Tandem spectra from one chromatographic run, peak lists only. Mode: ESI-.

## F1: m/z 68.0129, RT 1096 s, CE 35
MAJOR (over 50%): 68.0130
MODERATE (10 to 50%): 50.0024
MINOR (up to 10%): 65.9973

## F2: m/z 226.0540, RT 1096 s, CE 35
MAJOR (over 50%): 57.0334; 156.0116; 226.0540
MODERATE (10 to 50%): 141.0005
MINOR (up to 10%): 61.9872; 63.9612; 66.0085; 74.9926; 80.0605; 92.0494; 93.0334; 152.9166; 160.9352; 199.0623

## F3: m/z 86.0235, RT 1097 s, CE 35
MAJOR (over 50%): 86.0236
MINOR (up to 10%): 56.9356; 58.0286; 62.9054; 64.0732; 76.0126

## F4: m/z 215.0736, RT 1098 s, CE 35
MAJOR (over 50%): 215.0738
MODERATE (10 to 50%): 65.9571; 66.9649; 148.9610; 149.1155
MINOR (up to 10%): 92.0494; 93.0528; 138.0388; 142.9964; 144.0000; 144.0079; 147.1000; 174.9405; 192.9511

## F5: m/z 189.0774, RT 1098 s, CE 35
MAJOR (over 50%): 148.9610
MODERATE (10 to 50%): 56.9946; 74.9927
MINOR (up to 10%): 65.0134; 82.0399; 90.9702; 106.0400; 120.0556; 147.0667; 148.0510; 149.9618; 162.0665; 174.9405; 189.0780

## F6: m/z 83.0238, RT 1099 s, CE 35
MAJOR (over 50%): 83.0239
MINOR (up to 10%): 62.9801; 65.0134; 68.0003

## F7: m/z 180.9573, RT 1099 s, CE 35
MAJOR (over 50%): 74.9926; 140.9647
MODERATE (10 to 50%): 158.9754
MINOR (up to 10%): 82.0399; 180.9575

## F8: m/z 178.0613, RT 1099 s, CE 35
MAJOR (over 50%): 56.9946; 109.0396; 136.0511; 137.0348; 137.9399; 151.0502; 178.0614
MODERATE (10 to 50%): 61.9873; 65.0133; 65.9974; 81.0446; 82.0397; 148.8947; 166.9572

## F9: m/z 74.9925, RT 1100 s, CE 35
MAJOR (over 50%): 74.9926
MINOR (up to 10%): 59.9661; 72.9919

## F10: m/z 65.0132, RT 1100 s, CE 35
MAJOR (over 50%): 65.0133
MINOR (up to 10%): 64.0055; 64.9691

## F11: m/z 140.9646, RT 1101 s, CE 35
MAJOR (over 50%): 74.9926
MODERATE (10 to 50%): 63.9612
MINOR (up to 10%): 62.9115; 75.9933; 93.0332; 99.0552; 114.0084; 140.9647

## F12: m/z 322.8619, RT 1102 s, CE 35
MAJOR (over 50%): 256.8906; 296.8830; 322.8625
MINOR (up to 10%): 156.9420; 190.9178; 230.9111; 270.9039; 300.8802

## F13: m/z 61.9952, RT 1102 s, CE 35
MAJOR (over 50%): 61.9872
MODERATE (10 to 50%): 61.9952
MINOR (up to 10%): 60.9919

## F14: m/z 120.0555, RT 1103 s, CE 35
MAJOR (over 50%): 120.0556
MODERATE (10 to 50%): 94.9918
MINOR (up to 10%): 61.8844; 61.9871; 65.0133; 72.9709; 79.0290; 91.9523; 93.0083; 105.0320

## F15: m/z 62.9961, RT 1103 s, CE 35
MAJOR (over 50%): 62.9961

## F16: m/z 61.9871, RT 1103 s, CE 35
MAJOR (over 50%): 61.9872
MODERATE (10 to 50%): 61.9952
MINOR (up to 10%): 60.9919

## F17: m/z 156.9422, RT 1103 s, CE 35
MAJOR (over 50%): 90.9702
MINOR (up to 10%): 65.0133; 74.9926; 93.0528; 115.0291; 130.0401; 156.9427

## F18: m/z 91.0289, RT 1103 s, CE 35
MAJOR (over 50%): 91.0290
MODERATE (10 to 50%): 50.0025; 74.9896
MINOR (up to 10%): 64.0181; 65.0134

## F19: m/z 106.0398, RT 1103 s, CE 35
MAJOR (over 50%): 106.0399
MODERATE (10 to 50%): 64.0181; 65.0133
MINOR (up to 10%): 79.0288

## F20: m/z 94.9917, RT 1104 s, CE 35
MAJOR (over 50%): 76.9688; 94.9918
MINOR (up to 10%): 58.9707; 68.0130

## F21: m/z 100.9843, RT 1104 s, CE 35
MAJOR (over 50%): 56.9945; 58.0286; 60.9919; 74.9926
MODERATE (10 to 50%): 57.0333; 86.8645; 92.0082; 92.9582

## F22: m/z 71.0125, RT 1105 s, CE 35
MAJOR (over 50%): 71.0126
MODERATE (10 to 50%): 56.2677; 66.7572
MINOR (up to 10%): 60.3474; 64.0867; 66.7441

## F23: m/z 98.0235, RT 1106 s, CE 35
MAJOR (over 50%): 98.0236
MINOR (up to 10%): 66.0085; 70.0286; 73.0988; 80.0241

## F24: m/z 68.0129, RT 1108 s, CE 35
MAJOR (over 50%): 68.0130
MODERATE (10 to 50%): 50.0024
MINOR (up to 10%): 65.9973

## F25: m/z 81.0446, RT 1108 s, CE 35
MAJOR (over 50%): 81.0446
MODERATE (10 to 50%): 65.0133
MINOR (up to 10%): 58.9059; 64.0180; 78.9578

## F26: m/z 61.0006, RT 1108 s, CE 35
MAJOR (over 50%): 60.9919

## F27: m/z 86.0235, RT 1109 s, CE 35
MAJOR (over 50%): 86.0236
MINOR (up to 10%): 55.0783; 55.9198; 59.0128; 68.0130; 69.9815

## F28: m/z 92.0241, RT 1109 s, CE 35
MAJOR (over 50%): 65.0133; 92.0242
MINOR (up to 10%): 50.0024

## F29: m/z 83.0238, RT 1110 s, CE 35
MAJOR (over 50%): 83.0239
MINOR (up to 10%): 56.0004; 65.0133

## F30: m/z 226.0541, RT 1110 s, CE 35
MAJOR (over 50%): 57.0334; 156.0116; 226.0539
MODERATE (10 to 50%): 141.0007
MINOR (up to 10%): 61.9871; 63.9612; 64.9689; 65.0133; 92.0492; 93.0333; 152.9166; 157.0513; 160.9352; 199.0620

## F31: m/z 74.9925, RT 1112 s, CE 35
MAJOR (over 50%): 74.9926
MINOR (up to 10%): 57.9923; 59.9661; 66.0792; 72.9920

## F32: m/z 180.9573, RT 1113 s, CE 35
MAJOR (over 50%): 74.9926
MODERATE (10 to 50%): 140.9646; 158.9753
MINOR (up to 10%): 180.9573

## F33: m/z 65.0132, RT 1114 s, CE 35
MAJOR (over 50%): 65.0133
MINOR (up to 10%): 64.0055

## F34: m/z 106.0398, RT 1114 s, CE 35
MAJOR (over 50%): 106.0399
MODERATE (10 to 50%): 64.0180; 65.0133
MINOR (up to 10%): 79.0289; 102.9221

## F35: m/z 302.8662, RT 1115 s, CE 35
MAJOR (over 50%): 269.8799; 289.8762; 302.8662
MODERATE (10 to 50%): 74.9926; 222.9145; 256.8906; 261.8911; 282.8695
MINOR (up to 10%): 60.9919; 159.9864; 162.9614; 185.8530; 246.9295; 295.8998

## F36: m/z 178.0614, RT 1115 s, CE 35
MAJOR (over 50%): 61.9871; 82.0399; 109.0397; 136.0507; 178.0615
MODERATE (10 to 50%): 56.9947; 65.9973; 67.0290; 83.0239; 113.9507; 119.0241; 137.0347; 151.0623; 166.9575

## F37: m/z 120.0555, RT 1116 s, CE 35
MAJOR (over 50%): 120.0556
MODERATE (10 to 50%): 94.9918
MINOR (up to 10%): 52.0567; 59.9611; 61.9871; 65.0133; 65.9974; 77.0132; 79.0289; 83.0043; 87.0021; 93.0082; 105.0320

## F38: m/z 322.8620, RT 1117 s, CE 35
MAJOR (over 50%): 256.8906; 296.8830; 322.8626
MINOR (up to 10%): 190.9183; 230.9108; 270.9037; 282.8973; 300.8791

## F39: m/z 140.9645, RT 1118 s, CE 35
MAJOR (over 50%): 74.9926
MODERATE (10 to 50%): 63.9612
MINOR (up to 10%): 99.0551; 114.0086; 140.9644

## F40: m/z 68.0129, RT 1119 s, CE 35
MAJOR (over 50%): 68.0130
MODERATE (10 to 50%): 50.0024
MINOR (up to 10%): 65.9974

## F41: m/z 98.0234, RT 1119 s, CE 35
MAJOR (over 50%): 98.0236
MINOR (up to 10%): 59.9805; 63.9394; 66.0086; 66.9416; 70.0287

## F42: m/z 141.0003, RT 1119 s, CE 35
MAJOR (over 50%): 74.9926
MODERATE (10 to 50%): 63.9612
MINOR (up to 10%): 75.9935; 92.9516; 99.0552; 114.0087; 141.0006

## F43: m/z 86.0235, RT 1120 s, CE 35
MAJOR (over 50%): 86.0236
MINOR (up to 10%): 51.3416; 53.2269; 64.5017; 64.5364; 65.1867; 67.2709; 70.1206; 71.7413; 73.2026; 73.2679; 73.2703; 74.7753; 83.8482

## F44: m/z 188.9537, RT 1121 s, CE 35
MAJOR (over 50%): 148.9609
MODERATE (10 to 50%): 56.9946; 74.9925; 188.9536
MINOR (up to 10%): 65.0133; 82.0398; 90.9702; 105.0447; 106.0400; 120.0557; 147.0667; 148.0506; 162.0666; 174.9405

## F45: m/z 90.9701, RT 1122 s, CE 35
MAJOR (over 50%): 90.9702
MODERATE (10 to 50%): 74.9896
MINOR (up to 10%): 50.0024; 58.9824; 59.0430; 59.9661; 63.9688; 64.0181; 75.9329

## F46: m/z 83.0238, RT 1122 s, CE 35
MAJOR (over 50%): 83.0239
MINOR (up to 10%): 65.0133; 68.0004

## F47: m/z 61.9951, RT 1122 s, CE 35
MAJOR (over 50%): 61.9872
MODERATE (10 to 50%): 61.9952
MINOR (up to 10%): 60.9919

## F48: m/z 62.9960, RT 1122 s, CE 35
MAJOR (over 50%): 62.9962

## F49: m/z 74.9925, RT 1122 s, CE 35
MAJOR (over 50%): 74.9926
MINOR (up to 10%): 57.9922; 59.9661; 72.9919

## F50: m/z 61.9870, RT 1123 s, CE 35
MAJOR (over 50%): 61.9872
MODERATE (10 to 50%): 61.9952
MINOR (up to 10%): 60.9920

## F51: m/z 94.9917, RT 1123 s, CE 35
MAJOR (over 50%): 76.9688; 94.9918

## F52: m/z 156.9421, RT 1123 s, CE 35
MAJOR (over 50%): 90.9702
MINOR (up to 10%): 93.0527; 130.0401; 156.9428

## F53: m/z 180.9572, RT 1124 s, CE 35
MAJOR (over 50%): 74.9926
MODERATE (10 to 50%): 140.9646; 158.9752
MINOR (up to 10%): 180.9574

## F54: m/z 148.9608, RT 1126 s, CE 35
MAJOR (over 50%): 74.9926; 148.9611
MINOR (up to 10%): 56.9855; 65.0134; 75.9936; 81.0447; 106.0400; 107.0241; 109.9205; 122.0352

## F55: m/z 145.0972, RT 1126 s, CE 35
MAJOR (over 50%): 118.0400; 145.0974
MINOR (up to 10%): 64.0180; 65.0133; 77.0132; 81.0446; 90.0082; 91.0289; 100.9247; 101.0593; 104.0246; 121.1539

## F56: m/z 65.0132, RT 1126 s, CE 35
MAJOR (over 50%): 65.0133
MINOR (up to 10%): 64.0054; 64.9690

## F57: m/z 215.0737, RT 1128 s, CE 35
MAJOR (over 50%): 215.0738
MODERATE (10 to 50%): 66.9649; 148.9610; 149.1155
MINOR (up to 10%): 65.9570; 92.0494; 93.0527; 138.0388; 142.9965; 143.9999; 144.0081; 147.1000; 174.9405; 192.9513

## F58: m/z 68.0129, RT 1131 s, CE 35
MAJOR (over 50%): 68.0130
MODERATE (10 to 50%): 50.0024
MINOR (up to 10%): 65.9973

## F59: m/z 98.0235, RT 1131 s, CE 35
MAJOR (over 50%): 98.0236
MINOR (up to 10%): 66.0087; 70.0287; 80.0242; 81.9519

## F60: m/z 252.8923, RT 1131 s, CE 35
MAJOR (over 50%): 232.8956
MODERATE (10 to 50%): 74.9926; 219.9060
MINOR (up to 10%): 76.0885; 88.1236; 90.9702; 148.9854; 156.9421; 188.9190; 212.9048; 216.9229; 239.9028; 252.8933

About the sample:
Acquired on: Q Exactive
Study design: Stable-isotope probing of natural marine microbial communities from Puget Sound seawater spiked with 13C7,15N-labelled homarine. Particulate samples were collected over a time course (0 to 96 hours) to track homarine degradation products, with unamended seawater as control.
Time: 24 hours
Latitude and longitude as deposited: 48.15 N, 123.01 W
Method: HILIC negative mode DDA
Dose: 90 nM
Material: marine particulate matter on filter
Treatment: 13C7,15N-labelled homarine
Setting: Puget Sound seawater, 8 m depth, summer
Project: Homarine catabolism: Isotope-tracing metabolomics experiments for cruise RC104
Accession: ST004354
